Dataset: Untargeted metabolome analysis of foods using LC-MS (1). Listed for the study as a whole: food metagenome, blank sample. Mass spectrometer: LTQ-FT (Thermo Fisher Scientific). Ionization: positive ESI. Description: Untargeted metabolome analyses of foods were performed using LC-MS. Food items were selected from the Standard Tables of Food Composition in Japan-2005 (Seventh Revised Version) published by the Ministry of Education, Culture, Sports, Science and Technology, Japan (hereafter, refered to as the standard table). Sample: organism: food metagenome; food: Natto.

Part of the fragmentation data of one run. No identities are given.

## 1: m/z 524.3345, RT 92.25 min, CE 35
506.311[100]
313.317[55]
212.023[7]

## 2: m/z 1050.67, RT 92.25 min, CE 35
1032.467[100]
937.608[17]
919.377[48]
891.856[19]
806.669[14]
790.746[14]
699.450[68]
691.496[34]
690.863[16]
686.714[18]
685.488[57]
681.419[19]
667.443[15]
610.360[15]

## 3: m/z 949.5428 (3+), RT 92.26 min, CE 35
1986.893[100]
1972.745[9]
1971.297[10]
1970.180[10]
1964.335[26]
1942.822[27]
1929.281[17]
1898.342[16]
1753.714[11]
1333.138[22]
1276.542[25]
1124.038[10]
1095.464[21]
889.121[18]

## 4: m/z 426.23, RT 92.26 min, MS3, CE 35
398.236[100]
327.184[8]

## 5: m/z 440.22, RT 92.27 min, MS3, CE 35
412.350[100]
341.339[14]

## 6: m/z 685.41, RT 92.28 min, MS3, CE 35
667.467[35]
572.567[14]
554.384[41]
536.391[19]
526.523[15]
521.948[11]
508.100[16]
455.260[13]
441.269[100]
423.064[41]
395.169[19]
360.355[15]
342.339[17]
281.249[12]

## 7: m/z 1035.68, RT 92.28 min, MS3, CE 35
1017.650[100]
1007.595[19]
990.879[24]
921.012[17]
904.576[32]
875.800[17]
791.670[18]
789.895[34]
773.208[17]
686.551[24]
685.574[44]
668.652[18]
594.294[21]
555.526[28]

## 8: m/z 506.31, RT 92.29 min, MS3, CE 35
488.392[100]
224.919[82]

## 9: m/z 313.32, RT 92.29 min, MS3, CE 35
257.339[100]
239.131[46]
188.011[6]
165.158[7]
154.835[8]
151.207[11]
125.002[14]
116.924[10]
108.991[10]
103.026[10]
101.342[9]
97.029[5]
94.993[20]
89.296[7]

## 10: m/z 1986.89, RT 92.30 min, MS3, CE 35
1983.615[30]
1982.954[10]
1982.022[6]
1976.707[3]
1974.908[7]
1971.393[7]
1960.240[3]
1952.691[100]
1949.956[5]
1947.433[14]
1925.592[3]
1917.731[7]
1838.459[3]
1816.318[5]

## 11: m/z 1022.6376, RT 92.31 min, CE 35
1004.620[61]
909.243[9]
891.898[5]
891.248[30]
778.410[6]
685.496[100]
681.086[5]
667.442[8]
663.315[64]
582.330[11]
564.284[34]
536.188[12]
450.958[11]
441.338[10]

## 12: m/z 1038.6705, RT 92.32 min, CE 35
1020.740[100]
1002.563[8]
933.468[10]
921.501[10]
907.484[9]
693.478[26]
679.585[8]
671.567[23]
653.676[10]
594.544[10]
584.355[20]
481.288[9]
463.072[9]
441.126[11]

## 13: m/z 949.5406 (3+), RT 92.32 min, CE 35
1995.712[100]
1987.622[35]
1971.498[28]
1969.343[11]
1962.491[40]
1938.637[9]
1895.938[10]
1877.269[22]
1333.074[33]
1276.596[23]
1195.104[10]
1124.061[12]
1095.522[21]
889.162[16]

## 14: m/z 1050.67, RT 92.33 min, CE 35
1032.456[64]
1022.765[22]
919.272[29]
891.888[14]
806.229[17]
804.637[20]
707.577[20]
699.505[100]
673.339[16]
591.889[18]
589.986[13]
578.587[17]
568.428[19]
342.209[14]

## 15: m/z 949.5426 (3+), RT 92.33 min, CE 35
1999.325[21]
1997.719[46]
1988.464[21]
1986.519[16]
1985.545[100]
1982.753[38]
1979.502[27]
1973.684[11]
1969.122[12]
1967.493[11]
1961.657[27]
1903.720[15]
1333.220[17]
1276.767[13]

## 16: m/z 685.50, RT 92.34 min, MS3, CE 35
667.336[42]
639.289[15]
554.387[69]
536.134[18]
526.344[19]
509.486[16]
508.231[30]
459.032[12]
455.187[31]
441.334[100]
423.231[19]
396.091[11]
395.112[18]
228.983[11]

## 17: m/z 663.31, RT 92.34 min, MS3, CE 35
564.259[100]
536.067[13]
451.158[15]

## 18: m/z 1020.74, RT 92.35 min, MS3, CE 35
1002.695[100]
984.476[37]
889.628[37]
879.414[17]
861.871[18]
776.423[26]
772.487[17]
693.513[23]
685.213[17]
677.380[16]
675.120[22]
671.506[40]
653.313[30]
580.582[22]

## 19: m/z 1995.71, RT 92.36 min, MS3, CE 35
1994.061[73]
1992.595[66]
1989.784[10]
1986.861[44]
1976.575[14]
1967.157[7]
1965.865[52]
1952.142[11]
1947.279[100]
1939.070[17]
1936.856[45]
1925.353[23]
1894.794[10]
1890.718[11]

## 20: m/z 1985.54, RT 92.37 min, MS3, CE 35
1983.611[20]
1982.047[2]
1981.121[7]
1978.012[9]
1972.959[100]
1960.678[6]
1945.330[13]
1937.028[5]
1922.104[21]
1891.370[4]
1881.116[9]
1875.292[5]
1870.988[17]
1859.627[2]

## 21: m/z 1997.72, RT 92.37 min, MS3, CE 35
1994.843[16]
1993.870[100]
1992.764[96]
1982.293[91]
1979.446[16]
1973.786[17]
1971.962[27]
1962.473[77]
1960.476[9]
1934.164[83]
1927.269[96]
1911.485[12]
1910.198[21]
1897.938[12]

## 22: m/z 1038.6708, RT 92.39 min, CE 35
1020.552[100]
1002.552[13]
907.700[14]
814.564[15]
794.750[6]
687.697[7]
685.573[32]
683.243[6]
671.371[36]
669.498[5]
665.136[8]
584.433[17]
552.360[17]
441.440[9]

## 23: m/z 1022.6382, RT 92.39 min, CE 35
1004.415[36]
909.433[12]
891.341[28]
778.316[11]
777.709[5]
685.485[100]
667.567[5]
663.246[49]
582.377[10]
564.181[28]
554.348[9]
536.160[5]
451.177[12]
441.300[9]

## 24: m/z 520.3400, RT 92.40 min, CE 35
502.422[100]
184.051[16]

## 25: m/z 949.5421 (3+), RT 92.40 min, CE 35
1999.537[100]
1997.822[11]
1996.552[7]
1992.758[12]
1987.784[33]
1986.010[8]
1980.985[60]
1969.683[52]
1942.926[20]
1928.912[12]
1927.126[10]
1897.990[18]
1759.922[11]
1333.121[9]

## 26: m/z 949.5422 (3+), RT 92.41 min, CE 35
1989.901[28]
1985.785[67]
1982.869[46]
1982.097[71]
1980.664[57]
1977.843[100]
1975.709[57]
1967.119[31]
1965.070[56]
1934.242[35]
1916.252[24]
1890.533[58]
1095.445[30]
889.150[26]

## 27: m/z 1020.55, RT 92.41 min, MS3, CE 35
1002.567[100]
984.547[18]
889.489[46]
862.734[15]
794.592[30]
791.272[26]
778.551[15]
776.331[88]
685.449[47]
679.381[24]
594.555[17]
562.391[18]
350.007[18]
336.066[18]

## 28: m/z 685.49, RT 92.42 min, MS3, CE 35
667.529[30]
595.535[10]
568.717[11]
554.401[100]
536.313[31]
526.304[14]
508.143[46]
455.235[11]
441.332[81]
423.221[23]
395.274[29]
360.155[9]
328.158[22]
326.125[11]

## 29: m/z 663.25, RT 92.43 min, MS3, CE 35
564.306[100]
563.642[7]
546.676[4]
496.556[5]
451.085[35]
433.178[4]
372.913[5]

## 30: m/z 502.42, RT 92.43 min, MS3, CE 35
443.281[100]
180.957[2]
163.017[3]

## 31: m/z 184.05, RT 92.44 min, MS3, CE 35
124.992[18]
86.006[100]
70.969[14]
60.030[6]

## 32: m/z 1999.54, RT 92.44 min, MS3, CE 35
1995.644[100]
1990.637[30]
1988.337[92]
1960.096[37]
1958.354[11]
1956.396[12]
1953.072[23]
1943.867[36]
1927.360[22]
1900.944[57]
1884.126[64]
1880.015[44]
1820.175[12]
1760.779[30]

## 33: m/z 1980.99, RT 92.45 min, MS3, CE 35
1979.204[100]
1972.643[11]
1971.774[38]
1968.475[97]
1951.099[72]
1949.908[13]
1941.684[29]
1939.956[11]
1938.372[10]
1925.496[56]
1883.853[10]
1882.752[10]
1836.914[14]
1826.696[30]

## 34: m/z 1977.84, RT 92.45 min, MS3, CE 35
1974.734[12]
1972.815[5]
1961.721[2]
1958.067[100]
1946.715[2]
1943.956[5]
1941.130[2]
1922.108[3]
1904.561[2]
1894.423[4]
1887.061[2]
1877.630[2]
1818.951[2]
1787.105[2]

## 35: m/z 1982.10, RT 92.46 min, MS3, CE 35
1979.936[58]
1970.225[7]
1963.819[5]
1955.919[100]
1947.124[72]
1942.819[5]
1936.907[32]
1924.230[7]
1917.996[21]
1913.146[10]
1909.242[5]
1854.741[23]
1849.123[9]
1809.495[6]

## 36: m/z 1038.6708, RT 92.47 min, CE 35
1020.751[100]
1019.989[11]
1002.446[14]
923.641[9]
907.516[14]
814.532[20]
796.523[13]
687.545[10]
685.505[61]
683.442[17]
671.497[12]
665.303[17]
584.428[59]
552.223[13]

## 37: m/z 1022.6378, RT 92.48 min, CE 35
1004.545[34]
909.519[11]
891.242[26]
792.353[4]
778.374[11]
685.495[100]
681.394[8]
667.474[7]
663.308[47]
582.292[8]
564.210[25]
554.298[9]
451.062[6]
441.191[4]

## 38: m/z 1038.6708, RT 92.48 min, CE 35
1021.478[100]
1020.556[48]
1003.732[11]
815.530[13]
797.599[13]
694.218[12]
686.463[26]
685.701[44]
684.940[29]
669.293[11]
585.482[22]
584.375[60]
565.843[12]
552.138[20]

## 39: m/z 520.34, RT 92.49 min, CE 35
510.869[4]
502.492[100]
183.987[13]

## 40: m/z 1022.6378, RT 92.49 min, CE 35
1005.648[37]
1004.629[9]
910.590[17]
909.793[9]
892.488[23]
891.608[12]
779.437[8]
686.491[100]
685.379[55]
682.379[15]
664.392[58]
663.324[28]
565.308[21]
564.267[32]

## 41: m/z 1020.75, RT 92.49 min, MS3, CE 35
1002.598[100]
992.842[9]
907.387[7]
889.151[11]
871.230[7]
861.633[9]
792.131[7]
685.488[29]
679.525[5]
580.178[15]
562.362[5]
554.377[12]
441.494[10]
328.333[6]

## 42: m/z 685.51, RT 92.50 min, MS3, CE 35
667.789[67]
554.560[100]
553.955[22]
536.177[14]
526.321[15]
509.376[15]
508.198[22]
459.422[39]
455.394[17]
441.358[72]
423.211[32]
360.349[21]
201.274[15]
192.007[21]

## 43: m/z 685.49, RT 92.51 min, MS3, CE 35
667.444[24]
622.397[23]
562.434[11]
554.148[72]
536.340[29]
508.139[19]
455.320[25]
441.310[100]
437.206[10]
423.256[31]
396.402[11]
395.147[35]
360.265[9]
227.073[17]

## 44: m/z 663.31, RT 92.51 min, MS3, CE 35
634.503[6]
564.104[100]
536.272[7]
535.667[10]
451.430[2]
239.372[2]

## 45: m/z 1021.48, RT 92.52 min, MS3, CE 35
1003.634[100]
1002.577[22]
996.498[9]
908.773[25]
907.614[48]
871.631[17]
861.179[29]
779.258[28]
686.474[24]
685.015[21]
661.805[26]
563.403[7]
460.435[13]
449.330[42]

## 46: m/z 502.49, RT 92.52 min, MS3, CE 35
443.295[100]
263.233[6]
163.115[3]

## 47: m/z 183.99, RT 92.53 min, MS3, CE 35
166.184[16]
124.827[24]
102.269[12]
85.992[100]
60.010[13]

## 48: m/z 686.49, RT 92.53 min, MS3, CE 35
668.355[50]
572.828[38]
555.551[59]
554.890[49]
527.177[53]
509.266[28]
508.586[33]
460.284[32]
455.604[23]
442.289[95]
441.317[100]
424.278[25]
395.507[22]
296.294[18]

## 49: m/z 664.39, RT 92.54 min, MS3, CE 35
636.290[3]
565.325[100]
564.274[34]
537.377[4]
452.030[4]
451.228[6]
370.458[5]

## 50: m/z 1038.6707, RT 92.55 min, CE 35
1021.683[90]
1020.627[100]
909.964[16]
815.502[18]
814.492[18]
796.311[24]
686.479[21]
685.541[62]
665.338[30]
585.574[37]
584.447[63]
553.345[16]
552.265[37]
437.166[11]

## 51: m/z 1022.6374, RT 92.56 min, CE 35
1005.472[50]
1004.596[32]
892.417[19]
891.294[23]
778.240[14]
686.524[65]
685.430[100]
664.372[37]
663.315[71]
582.250[14]
565.362[13]
564.219[49]
451.049[18]
441.318[16]

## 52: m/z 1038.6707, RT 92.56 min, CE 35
1022.597[100]
1021.755[45]
1004.590[10]
815.599[9]
689.475[9]
687.465[13]
686.641[21]
685.739[29]
684.694[22]
666.292[9]
665.305[14]
586.417[13]
585.383[55]
584.323[21]

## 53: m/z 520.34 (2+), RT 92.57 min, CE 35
685.444[5]
510.960[4]
502.381[100]
441.327[2]
354.320[2]
184.064[15]

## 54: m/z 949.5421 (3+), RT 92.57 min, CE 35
1986.521[12]
1984.947[100]
1980.716[22]
1969.373[62]
1959.469[26]
1956.170[12]
1333.321[97]
1276.748[56]
1195.041[25]
1124.151[40]
1096.139[11]
1095.505[33]
1046.265[19]
889.143[28]

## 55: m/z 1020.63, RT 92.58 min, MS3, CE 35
1002.874[36]
889.463[75]
809.529[55]
807.942[24]
794.503[25]
776.673[100]
760.710[59]
685.466[99]
678.621[24]
651.605[74]
549.724[50]
441.145[30]
354.227[56]
341.296[23]

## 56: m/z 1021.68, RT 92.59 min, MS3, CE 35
1003.713[100]
993.850[16]
880.687[39]
794.084[21]
758.368[23]
669.568[11]
667.516[37]
628.770[16]
585.725[62]
449.724[56]
441.531[48]

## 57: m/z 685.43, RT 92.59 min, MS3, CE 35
614.237[12]
554.250[81]
536.914[42]
507.714[27]
455.258[13]
441.322[74]
423.274[100]
410.600[56]
396.367[22]
395.400[24]
360.058[16]
328.028[37]
227.251[12]

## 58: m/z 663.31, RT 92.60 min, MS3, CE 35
635.519[3]
574.979[3]
564.124[100]
536.005[13]
451.322[4]
450.611[2]
433.261[6]

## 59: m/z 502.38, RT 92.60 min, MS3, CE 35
443.322[100]
235.297[3]
180.912[3]
162.923[7]

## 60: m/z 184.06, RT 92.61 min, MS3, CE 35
166.075[25]
124.889[20]
86.047[100]
60.247[8]
